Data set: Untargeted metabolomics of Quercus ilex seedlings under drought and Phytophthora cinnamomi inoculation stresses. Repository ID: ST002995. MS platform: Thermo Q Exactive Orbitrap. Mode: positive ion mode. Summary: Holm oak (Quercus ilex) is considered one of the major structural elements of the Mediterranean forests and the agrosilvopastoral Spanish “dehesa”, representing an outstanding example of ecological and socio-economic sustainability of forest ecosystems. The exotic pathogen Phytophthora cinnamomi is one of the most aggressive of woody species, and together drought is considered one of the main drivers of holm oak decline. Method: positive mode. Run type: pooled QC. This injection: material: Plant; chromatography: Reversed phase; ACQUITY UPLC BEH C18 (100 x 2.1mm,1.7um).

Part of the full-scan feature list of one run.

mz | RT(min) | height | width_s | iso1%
377.2655 | 10.52 | 6.9e6 | 3 | -
349.2706 | 10.52 | 6.1e6 | 3 | -
501.3543 | 10.52 | 4.8e6 | 4 | 30
369.2601 | 10.52 | 9.1e5 | 4 | -
353.2446 | 10.54 | 8.1e6 | 4 | 18
439.3563 | 10.54 | 8.0e6 | 3 | -
405.2580 | 10.54 | 5.9e6 | 2 | -
315.2888 | 10.54 | 5.4e6 | 2 | -
265.2522 | 10.54 | 3.9e6 | 2 | -
352.2153 | 10.54 | 3.5e6 | 3 | -
616.5265 | 10.54 | 2.1e6 | 3 | -
383.3261 | 10.54 | 2.0e6 | 2 | -
360.3466 | 10.54 | 2.0e6 | 2 | -
306.2191 | 10.54 | 1.9e6 | 2 | -
615.4221 | 10.54 | 1.8e6 | 2 | -
325.2345 | 10.54 | 1.7e6 | 3 | -
441.3721 | 10.55 | 8.7e6 | 3 | 38
423.3613 | 10.55 | 1.8e6 | 4 | -
541.3337 | 10.56 | 5.0e6 | 2 | -
515.3182 | 10.56 | 3.8e6 | 2 | -
467.3489 | 10.56 | 1.2e6 | 3 | -
116.9823 | 10.56 | 9.8e5 | 10 | -
339.2500 | 10.58 | 2.3e6 | 3 | -
495.3435 | 10.58 | 8.8e5 | 6 | -
104.1067 | 10.59 | 6.9e6 | 3 | -
301.2007 | 10.59 | 4.0e6 | 3 | -
522.3544 | 10.59 | 3.7e6 | 5 | -
363.1835 | 10.59 | 3.4e6 | 3 | -
544.3364 | 10.59 | 2.5e6 | 3 | -
279.2314 | 10.59 | 2.4e6 | 2 | -
441.2816 | 10.59 | 1.9e6 | 5 | -
365.2656 | 10.59 | 1.5e6 | 4 | -
505.2527 | 10.59 | 1.5e6 | 3 | -
497.3592 | 10.62 | 2.4e6 | 5 | -
322.2711 | 10.62 | 2.0e6 | 2 | -
328.2605 | 10.63 | 7.8e6 | 5 | 21
479.3487 | 10.63 | 7.2e6 | 7 | 35
541.3346 | 10.63 | 4.1e6 | 4 | -
191.1790 | 10.63 | 3.0e6 | 4 | -
351.2499 | 10.63 | 2.2e6 | 6 | -
306.2786 | 10.63 | 2.1e6 | 5 | -
501.3309 | 10.63 | 1.3e6 | 4 | -
467.2971 | 10.63 | 1.0e6 | 4 | -
340.2153 | 10.64 | 8.6e6 | 2 | -
294.2190 | 10.64 | 4.5e6 | 4 | 24
207.1740 | 10.64 | 3.0e6 | 3 | -
217.1947 | 10.64 | 1.1e6 | 2 | -
149.0056 | 10.66 | 1.1e6 | 73 | -
441.3722 | 10.67 | 9.0e6 | 3 | 31
423.3613 | 10.67 | 6.3e6 | 3 | 33
543.3349 | 10.67 | 5.7e6 | 3 | -
457.3667 | 10.67 | 2.0e6 | 5 | 29
549.3518 | 10.67 | 1.3e6 | 3 | -
497.3388 | 10.67 | 1.3e6 | 4 | -
325.2708 | 10.68 | 5.1e6 | 4 | -
368.4242 | 10.68 | 1.0e6 | 3 | -
395.2762 | 10.68 | 8.6e5 | 3 | -
116.9902 | 10.68 | 8.3e5 | 6 | -
457.3491 | 10.69 | 7.4e6 | 4 | 26
353.2654 | 10.69 | 5.8e6 | 2 | -
501.3751 | 10.69 | 3.5e6 | 5 | 28
545.4014 | 10.69 | 1.8e6 | 5 | 35
303.2313 | 10.69 | 1.5e6 | 4 | -
408.3675 | 10.69 | 1.3e6 | 5 | -
589.4272 | 10.69 | 1.1e6 | 5 | -
391.3410 | 10.69 | 8.8e5 | 4 | -
452.3934 | 10.69 | 8.4e5 | 4 | -
108.0805 | 10.71 | 1.3e6 | 50 | -
382.2027 | 10.72 | 4.7e6 | 2 | 22
247.2417 | 10.72 | 4.0e6 | 2 | -
350.2532 | 10.72 | 4.0e6 | 4 | -
327.3358 | 10.72 | 4.0e6 | 4 | -
382.2791 | 10.72 | 4.0e6 | 2 | -
440.2351 | 10.72 | 3.9e6 | 2 | -
434.2183 | 10.72 | 3.8e6 | 3 | -
76.0639 | 10.72 | 3.8e6 | 3 | -
341.3524 | 10.72 | 3.3e6 | 4 | -
70.5685 | 10.72 | 2.9e6 | 2 | -
582.4117 | 10.72 | 1.9e6 | 4 | 41
370.2238 | 10.72 | 1.2e6 | 3 | -
313.3200 | 10.73 | 2.8e6 | 4 | -
79.0751 | 10.73 | 2.7e6 | 40 | -
502.2054 | 10.73 | 2.4e6 | 3 | -
418.2023 | 10.73 | 2.3e6 | 3 | -
361.2342 | 10.73 | 1.9e6 | 3 | -
482.3824 | 10.73 | 1.3e6 | 3 | -
356.2792 | 10.73 | 1.0e6 | 3 | -
485.3593 | 10.75 | 2.6e6 | 4 | -
369.2397 | 10.76 | 1.9e6 | 4 | -
313.2730 | 10.76 | 9.6e5 | 10 | -
319.1939 | 10.80 | 2.1e6 | 2 | -
249.1844 | 10.80 | 1.1e6 | 3 | -
116.9821 | 10.80 | 9.4e5 | 4 | -
501.3751 | 10.81 | 1.9e6 | 3 | -
545.4013 | 10.81 | 1.2e6 | 3 | -
369.2969 | 10.82 | 4.5e6 | 3 | -
325.2707 | 10.82 | 4.5e6 | 3 | -
308.2943 | 10.82 | 3.3e6 | 3 | -
413.3229 | 10.82 | 3.1e6 | 3 | -
457.3491 | 10.82 | 2.4e6 | 3 | -
395.2552 | 10.82 | 2.0e6 | 3 | -
346.2500 | 10.82 | 1.2e6 | 2 | -
483.3803 | 10.85 | 1.7e6 | 6 | 36
365.3020 | 10.85 | 1.1e6 | 5 | -
829.5059 | 10.86 | 1.2e6 | 5 | -
185.0417 | 10.88 | 3.1e6 | 246 | 9
116.9821 | 10.88 | 1.0e6 | 5 | -
296.2944 | 10.89 | 3.3e6 | 3 | -
323.2551 | 10.89 | 2.2e6 | 3 | -
305.2446 | 10.89 | 1.7e6 | 3 | -
495.3799 | 10.90 | 2.0e6 | 2 | -
379.3175 | 10.92 | 6.4e6 | 2 | -
408.3076 | 10.92 | 2.5e6 | 6 | -
533.2843 | 10.92 | 1.7e6 | 3 | -
228.1954 | 10.92 | 8.5e5 | 6 | -
367.2811 | 10.93 | 2.1e6 | 3 | -
116.9821 | 10.94 | 1.1e6 | 7 | -
465.3695 | 10.94 | 8.6e5 | 7 | -
349.2706 | 10.96 | 1.5e6 | 3 | -
335.2915 | 10.96 | 1.5e6 | 2 | -
503.3696 | 10.96 | 1.2e6 | 5 | -
437.3229 | 10.97 | 3.4e6 | 2 | -
481.3489 | 10.97 | 2.8e6 | 3 | -
350.3023 | 10.97 | 2.8e6 | 2 | -
525.3751 | 10.97 | 1.8e6 | 2 | -
284.2943 | 11.00 | 8.9e6 | 3 | 20
367.2149 | 11.02 | 2.1e6 | 2 | -
463.3537 | 11.02 | 1.9e6 | 3 | -
321.2097 | 11.02 | 1.6e6 | 2 | -
310.3099 | 11.03 | 7.0e6 | 3 | -
429.2393 | 11.03 | 4.8e6 | 2 | -
450.3568 | 11.03 | 2.6e6 | 2 | -
116.9813 | 11.03 | 1.0e6 | 36 | -
371.3148 | 11.05 | 2.3e6 | 2 | -
508.5806 | 11.05 | 1.3e6 | 3 | -
423.3611 | 11.05 | 1.0e6 | 5 | -
463.3536 | 11.10 | 1.3e6 | 4 | -
116.9898 | 11.10 | 1.0e6 | 32 | -
481.2831 | 11.11 | 2.4e6 | 3 | -
679.5471 | 11.16 | 4.9e6 | 3 | 38
116.9898 | 11.16 | 9.4e5 | 9 | -
536.6119 | 11.18 | 1.7e6 | 4 | 39
116.9816 | 11.18 | 1.2e6 | 14 | -
217.0679 | 11.26 | 1.2e6 | 152 | -
355.2514 | 11.28 | 2.0e6 | 3 | -
478.3882 | 11.28 | 1.0e6 | 7 | -
419.3148 | 11.29 | 3.6e6 | 7 | 26
457.2706 | 11.29 | 2.5e6 | 8 | 30
455.3124 | 11.36 | 2.7e6 | 8 | 29
116.9816 | 11.42 | 1.2e6 | 22 | -
449.3594 | 11.50 | 8.8e5 | 3 | -
485.3022 | 11.54 | 1.0e6 | 4 | -
469.3281 | 11.55 | 8.8e6 | 4 | 36
447.3448 | 11.55 | 1.4e6 | 5 | 38
173.9845 | 11.57 | 3.7e6 | 274 | -
362.3386 | 11.58 | 1.4e6 | 2 | -
441.3331 | 11.60 | 3.4e6 | 3 | -
116.9901 | 11.60 | 1.1e6 | 15 | -
255.1560 | 11.66 | 9.1e5 | 141 | -
201.1001 | 11.67 | 8.9e5 | 23 | -
116.9817 | 11.68 | 1.4e6 | 31 | -
204.0556 | 11.71 | 9.1e5 | 132 | -
560.8707 | 11.77 | 1.0e6 | 113 | -
116.9900 | 11.79 | 1.3e6 | 14 | -
631.5737 | 11.80 | 8.1e6 | 3 | 44
272.9441 | 11.85 | 9.1e5 | 118 | -
409.3093 | 11.85 | 9.0e5 | 3 | -
116.9820 | 11.86 | 1.6e6 | 29 | -
201.1006 | 11.92 | 9.3e5 | 26 | -
236.0712 | 11.93 | 2.5e6 | 148 | 17
215.0522 | 11.98 | 4.1e6 | 212 | -
116.9899 | 11.98 | 1.4e6 | 29 | -
116.9817 | 12.01 | 1.3e6 | 36 | -
133.0291 | 12.02 | 8.6e5 | 22 | -
961.8027 | 12.03 | 4.4e6 | 3 | 58
569.3804 | 12.04 | 5.2e6 | 3 | 35
492.4403 | 12.06 | 3.3e6 | 3 | -
685.4346 | 12.07 | 7.6e6 | 3 | 46
722.5261 | 12.07 | 2.2e6 | 3 | -
116.9815 | 12.07 | 1.6e6 | 27 | -
701.4086 | 12.07 | 1.3e6 | 3 | -
929.8242 | 12.11 | 2.7e6 | 3 | 60
149.0199 | 12.19 | 8.7e5 | 84 | -
116.9899 | 12.21 | 1.4e6 | 40 | -
103.1308 | 12.24 | 8.3e5 | 131 | -
133.0294 | 12.29 | 8.5e5 | 11 | -
201.1001 | 12.30 | 1.1e6 | 44 | -
288.9217 | 12.32 | 7.2e6 | 122 | -
149.0056 | 12.32 | 2.0e6 | 96 | -
430.8620 | 12.32 | 1.3e6 | 93 | -
166.0640 | 12.32 | 9.2e5 | 72 | -
163.0127 | 12.33 | 2.5e6 | 136 | -
133.0023 | 12.38 | 3.1e6 | 135 | -
149.0065 | 12.43 | 1.8e6 | 23 | -
133.0293 | 12.43 | 9.3e5 | 16 | -
269.0968 | 12.44 | 1.6e6 | 99 | -
130.1588 | 12.50 | 2.0e6 | 156 | -
201.1003 | 12.51 | 1.1e6 | 24 | -
133.0296 | 12.51 | 9.9e5 | 20 | -
563.4637 | 12.52 | 8.4e5 | 6 | -
116.1431 | 12.53 | 2.3e6 | 138 | -
589.4791 | 12.56 | 9.8e5 | 6 | -
281.0476 | 12.57 | 2.3e6 | 124 | -
201.1193 | 12.57 | 1.3e6 | 106 | -
151.0812 | 12.60 | 2.4e6 | 89 | -
167.0581 | 12.62 | 4.5e6 | 106 | -
225.1092 | 12.62 | 9.8e5 | 145 | -
144.0629 | 12.62 | 8.6e5 | 138 | -
193.0554 | 12.64 | 8.8e5 | 87 | -
88.0755 | 12.66 | 1.4e6 | 184 | -
158.1536 | 12.67 | 2.0e6 | 149 | -
475.4138 | 12.70 | 2.4e6 | 3 | -
362.8746 | 12.70 | 1.5e6 | 101 | -
576.5342 | 12.70 | 1.5e6 | 4 | -
615.4287 | 12.70 | 1.5e6 | 3 | -
590.5494 | 12.70 | 1.1e6 | 4 | -
107.0490 | 12.70 | 1.1e6 | 3 | -
562.5192 | 12.70 | 8.7e5 | 3 | -
560.5027 | 12.70 | 8.4e5 | 3 | -
129.0300 | 12.71 | 1.7e6 | 91 | -
116.9817 | 12.71 | 1.5e6 | 45 | -
75.0996 | 12.71 | 9.9e5 | 116 | -
88.1119 | 12.73 | 7.7e6 | 135 | 6
151.0448 | 12.73 | 4.6e6 | 99 | -
134.0377 | 12.73 | 4.4e6 | 101 | -
258.9264 | 12.73 | 9.2e5 | 86 | -
202.1798 | 12.74 | 3.9e6 | 126 | -
356.9088 | 12.74 | 3.5e6 | 119 | -
137.0657 | 12.74 | 3.4e6 | 96 | -
300.9044 | 12.74 | 2.0e6 | 96 | -
174.0608 | 12.74 | 1.7e6 | 88 | -
492.8834 | 12.74 | 1.5e6 | 117 | -
294.9384 | 12.75 | 5.2e6 | 112 | -
362.9257 | 12.75 | 2.9e6 | 118 | -
424.8960 | 12.75 | 2.3e6 | 118 | -
149.0057 | 12.75 | 2.0e6 | 32 | -
294.8876 | 12.75 | 1.8e6 | 93 | -
304.2993 | 12.75 | 1.8e6 | 12 | -
135.0383 | 12.75 | 1.8e6 | 100 | -
430.9129 | 12.75 | 1.7e6 | 116 | -
340.8928 | 12.75 | 1.5e6 | 76 | -
211.1301 | 12.75 | 1.4e6 | 145 | -
217.1042 | 12.75 | 1.3e6 | 148 | -
204.9567 | 12.75 | 1.2e6 | 102 | -
498.9003 | 12.75 | 1.1e6 | 108 | -
436.8789 | 12.76 | 9.9e5 | 57 | -
173.9845 | 12.78 | 3.2e6 | 6 | -
122.0962 | 12.78 | 2.8e6 | 139 | -
108.0806 | 12.78 | 2.3e6 | 138 | -
129.0520 | 12.79 | 7.9e6 | 125 | -
173.0781 | 12.79 | 5.6e6 | 147 | -
262.9065 | 12.79 | 2.0e6 | 60 | -
197.0781 | 12.80 | 1.4e6 | 134 | -
368.8916 | 12.80 | 1.3e6 | 86 | -
278.9225 | 12.80 | 1.2e6 | 85 | -
133.0396 | 12.80 | 1.1e6 | 88 | -
551.4424 | 12.82 | 1.8e6 | 5 | 33
232.9171 | 12.84 | 2.6e6 | 93 | -
143.0355 | 12.84 | 1.6e6 | 86 | -
139.0727 | 12.87 | 4.4e6 | 66 | -
226.9000 | 12.87 | 1.7e6 | 63 | -
120.9659 | 12.88 | 5.6e6 | 112 | -
199.1302 | 12.88 | 1.7e6 | 80 | -
168.9955 | 12.89 | 1.9e6 | 83 | -
133.0301 | 12.89 | 8.5e5 | 25 | -
284.8885 | 12.90 | 8.9e5 | 52 | -
183.0988 | 12.94 | 4.9e6 | 67 | -
157.0832 | 12.94 | 3.4e6 | 128 | -
185.1145 | 12.96 | 7.6e6 | 77 | -
105.0395 | 12.96 | 4.9e6 | 96 | -
119.0187 | 12.96 | 3.5e6 | 93 | -
216.9790 | 12.96 | 2.9e6 | 79 | -
102.0089 | 12.96 | 2.3e6 | 76 | -
141.0883 | 12.96 | 1.7e6 | 106 | -
136.0355 | 12.96 | 8.3e5 | 99 | -
161.0292 | 12.98 | 4.6e6 | 88 | 14
166.0612 | 12.98 | 3.4e6 | 90 | -
185.0056 | 12.98 | 2.0e6 | 97 | -
201.1004 | 12.98 | 1.2e6 | 38 | -
169.0831 | 12.98 | 1.1e6 | 114 | -
184.9730 | 12.99 | 5.7e6 | 125 | -
252.9603 | 12.99 | 2.0e6 | 89 | -
144.0323 | 12.99 | 1.8e6 | 101 | -
110.0085 | 12.99 | 1.3e6 | 88 | -
486.8665 | 12.99 | 9.0e5 | 108 | -
152.9468 | 13.01 | 6.6e6 | 123 | -
119.0551 | 13.01 | 4.7e6 | 92 | 14
204.9182 | 13.02 | 3.5e6 | 77 | -
350.8922 | 13.02 | 1.6e6 | 121 | -
314.9308 | 13.02 | 1.3e6 | 23 | -
418.8792 | 13.02 | 1.2e6 | 120 | -
141.0022 | 13.02 | 8.4e5 | 47 | -
116.9813 | 13.03 | 2.7e6 | 6 | -
338.2317 | 13.03 | 1.6e6 | 99 | -
173.9846 | 13.05 | 5.6e6 | 13 | -
116.9895 | 13.05 | 2.9e6 | 16 | -
171.0988 | 13.05 | 1.9e6 | 91 | -
356.8577 | 13.05 | 1.0e6 | 41 | -
266.8884 | 13.05 | 8.9e5 | 10 | -
246.9434 | 13.06 | 7.5e6 | 11 | -
236.9443 | 13.06 | 4.1e6 | 93 | -
214.9172 | 13.06 | 2.9e6 | 10 | -
282.9046 | 13.06 | 2.9e6 | 101 | -
174.0283 | 13.06 | 1.7e6 | 59 | -
330.9408 | 13.06 | 1.4e6 | 11 | -
201.1172 | 13.06 | 1.1e6 | 40 | -
119.9817 | 13.06 | 9.8e5 | 7 | -
182.0287 | 13.06 | 9.6e5 | 57 | -
121.0170 | 13.07 | 7.8e6 | 17 | -
278.9697 | 13.07 | 3.1e6 | 11 | -
199.0108 | 13.07 | 2.3e6 | 25 | -
190.0383 | 13.07 | 2.2e6 | 15 | -
209.0330 | 13.07 | 1.6e6 | 16 | -
186.0069 | 13.07 | 1.2e6 | 15 | -
185.0310 | 13.07 | 9.6e5 | 16 | -
141.9583 | 13.08 | 4.4e6 | 13 | -
195.0174 | 13.08 | 1.6e6 | 17 | -
170.0960 | 13.08 | 9.1e5 | 98 | -
314.8869 | 13.08 | 8.6e5 | 13 | -
173.9845 | 13.10 | 8.2e6 | 3 | -
102.9700 | 13.10 | 7.0e6 | 16 | -
162.9913 | 13.10 | 6.7e6 | 13 | -
88.9908 | 13.10 | 6.3e6 | 17 | -
143.9588 | 13.10 | 4.9e6 | 23 | -
115.0752 | 13.10 | 4.4e6 | 39 | -
298.9148 | 13.10 | 3.4e6 | 10 | -
131.9749 | 13.10 | 2.9e6 | 21 | -
191.0223 | 13.10 | 2.8e6 | 14 | -
136.9307 | 13.10 | 2.7e6 | 14 | -
132.9827 | 13.10 | 2.2e6 | 22 | -
205.9874 | 13.10 | 2.0e6 | 57 | -
217.0743 | 13.10 | 1.9e6 | 13 | -
131.0014 | 13.10 | 1.9e6 | 16 | -
130.9650 | 13.10 | 1.9e6 | 15 | -
116.1068 | 13.10 | 1.8e6 | 57 | -
217.0380 | 13.10 | 1.6e6 | 12 | -
136.9538 | 13.10 | 1.5e6 | 20 | -
223.0486 | 13.10 | 1.4e6 | 13 | -
157.0017 | 13.10 | 1.3e6 | 15 | -
152.0081 | 13.10 | 1.2e6 | 11 | -
138.9891 | 13.10 | 1.1e6 | 16 | -
256.8893 | 13.10 | 9.7e5 | 31 | -
132.9025 | 13.10 | 8.7e5 | 13 | -
182.9364 | 13.10 | 8.4e5 | 23 | -
129.9795 | 13.11 | 8.6e6 | 20 | -
130.9874 | 13.11 | 6.4e6 | 23 | -
149.0023 | 13.11 | 4.5e6 | 4 | -
151.0079 | 13.11 | 4.0e6 | 16 | -
203.0587 | 13.11 | 3.9e6 | 14 | -
263.0798 | 13.11 | 3.9e6 | 14 | -
171.0331 | 13.11 | 3.0e6 | 49 | -
143.9965 | 13.11 | 2.7e6 | 16 | -
163.0274 | 13.11 | 2.6e6 | 24 | -
235.0849 | 13.11 | 2.5e6 | 17 | -
172.0323 | 13.11 | 2.5e6 | 62 | -
351.0987 | 13.11 | 2.0e6 | 16 | 26
145.9541 | 13.11 | 1.8e6 | 14 | -
147.1013 | 13.11 | 1.7e6 | 20 | -
88.9523 | 13.11 | 1.7e6 | 16 | -
162.0054 | 13.11 | 1.6e6 | 23 | -
346.9570 | 13.11 | 1.4e6 | 13 | -
249.1006 | 13.11 | 1.4e6 | 13 | -
208.0111 | 13.11 | 1.4e6 | 23 | -
118.9635 | 13.11 | 1.3e6 | 25 | -
363.1108 | 13.11 | 1.2e6 | 14 | -
249.0642 | 13.11 | 1.2e6 | 11 | -
204.9762 | 13.11 | 1.2e6 | 13 | -
124.9757 | 13.11 | 1.1e6 | 16 | -
265.0227 | 13.11 | 9.0e5 | 20 | -
317.1146 | 13.12 | 6.7e6 | 13 | 18
100.0755 | 13.12 | 4.9e6 | 15 | -
102.0992 | 13.12 | 3.1e6 | 140 | -
144.1016 | 13.12 | 2.0e6 | 27 | -
353.2447 | 13.12 | 1.6e6 | 12 | -
324.8774 | 13.12 | 1.3e6 | 24 | -
112.0069 | 13.12 | 1.1e6 | 16 | -
140.0679 | 13.12 | 9.6e5 | 7 | -
189.0431 | 13.12 | 9.3e5 | 13 | -
155.0291 | 13.13 | 4.8e6 | 10 | -
121.9870 | 13.13 | 4.1e6 | 20 | -
250.9919 | 13.13 | 3.8e6 | 11 | -
217.0832 | 13.13 | 2.4e6 | 11 | -
304.9325 | 13.13 | 1.8e6 | 13 | -
123.9825 | 13.13 | 1.7e6 | 18 | -
127.9638 | 13.13 | 1.5e6 | 22 | -
262.9157 | 13.13 | 1.2e6 | 13 | -
302.9633 | 13.13 | 1.1e6 | 9 | -
238.8837 | 13.13 | 8.9e5 | 8 | -
270.9099 | 13.14 | 3.7e6 | 9 | -
272.9058 | 13.14 | 3.1e6 | 68 | -
127.0343 | 13.14 | 2.4e6 | 9 | -
302.9363 | 13.14 | 1.9e6 | 10 | -
228.9780 | 13.14 | 1.7e6 | 16 | -
274.9057 | 13.14 | 1.4e6 | 8 | -
179.9779 | 13.14 | 1.3e6 | 22 | -
132.1017 | 13.14 | 1.2e6 | 30 | -
159.9900 | 13.14 | 9.7e5 | 20 | -
288.9154 | 13.14 | 8.7e5 | 17 | -
122.9746 | 13.16 | 4.6e6 | 25 | -
141.0499 | 13.16 | 4.3e6 | 11 | -
